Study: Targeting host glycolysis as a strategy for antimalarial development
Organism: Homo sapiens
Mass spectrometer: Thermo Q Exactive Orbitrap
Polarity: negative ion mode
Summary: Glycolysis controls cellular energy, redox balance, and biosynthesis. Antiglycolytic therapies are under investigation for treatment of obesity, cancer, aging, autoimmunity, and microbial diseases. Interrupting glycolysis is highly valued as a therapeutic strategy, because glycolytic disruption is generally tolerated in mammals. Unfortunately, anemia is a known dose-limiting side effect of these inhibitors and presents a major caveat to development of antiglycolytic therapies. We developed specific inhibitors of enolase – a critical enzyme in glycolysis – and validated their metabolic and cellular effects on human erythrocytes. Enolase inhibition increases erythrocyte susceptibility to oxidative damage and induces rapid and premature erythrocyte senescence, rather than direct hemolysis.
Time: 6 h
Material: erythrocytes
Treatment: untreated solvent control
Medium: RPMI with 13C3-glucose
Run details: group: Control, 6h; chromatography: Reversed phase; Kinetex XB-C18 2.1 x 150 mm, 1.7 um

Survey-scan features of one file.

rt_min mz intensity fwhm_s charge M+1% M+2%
1.39 156.026 2.2e4 3 - - -
1.39 83.012 2.1e4 11 - - -
1.41 320.997 3.5e5 7 1 8 -
1.41 336.971 2.8e5 4 - - -
1.41 160.988 2.6e5 5 - - -
1.41 403.000 1.5e5 3 - - -
1.41 104.033 1.3e5 10 - - -
1.41 434.947 1.2e5 3 - - -
1.41 381.005 1.1e5 6 - - -
1.41 230.046 9.2e4 3 - - -
1.41 141.010 8.2e4 5 - - -
1.41 181.008 7.9e4 5 - - -
1.41 146.972 7.4e4 6 - - -
1.41 365.031 7.1e4 10 - - -
1.41 500.977 6.3e4 3 - - -
1.41 463.009 5.9e4 8 - - -
1.41 478.982 5.4e4 4 - - -
1.41 404.958 4.8e4 4 - - -
1.41 516.950 4.8e4 3 - - -
1.41 387.026 4.4e4 4 - - -
1.41 115.030 4.1e4 6 - - -
1.41 338.968 4.1e4 4 - - -
1.41 360.989 3.8e4 3 - - -
1.41 79.988 3.8e4 13 - - -
1.41 485.003 3.7e4 3 - - -
1.41 224.023 3.6e4 5 - - -
1.41 355.040 3.6e4 3 - - -
1.41 380.934 2.7e4 3 - - -
1.41 118.978 2.7e4 14 - - -
1.41 263.012 2.6e4 3 - - -
1.42 178.972 3.8e5 18 - - -
1.42 283.028 3.6e5 14 1 15 -
1.42 148.042 2.4e5 6 - - -
1.42 314.905 1.1e5 4 - - -
1.42 176.962 1.1e5 6 - - -
1.42 298.931 1.1e5 5 - - -
1.42 434.266 7.8e4 4 - - -
1.42 65.957 6.6e4 14 - - -
1.42 278.986 5.7e4 5 - - -
1.42 294.960 5.5e4 4 - - -
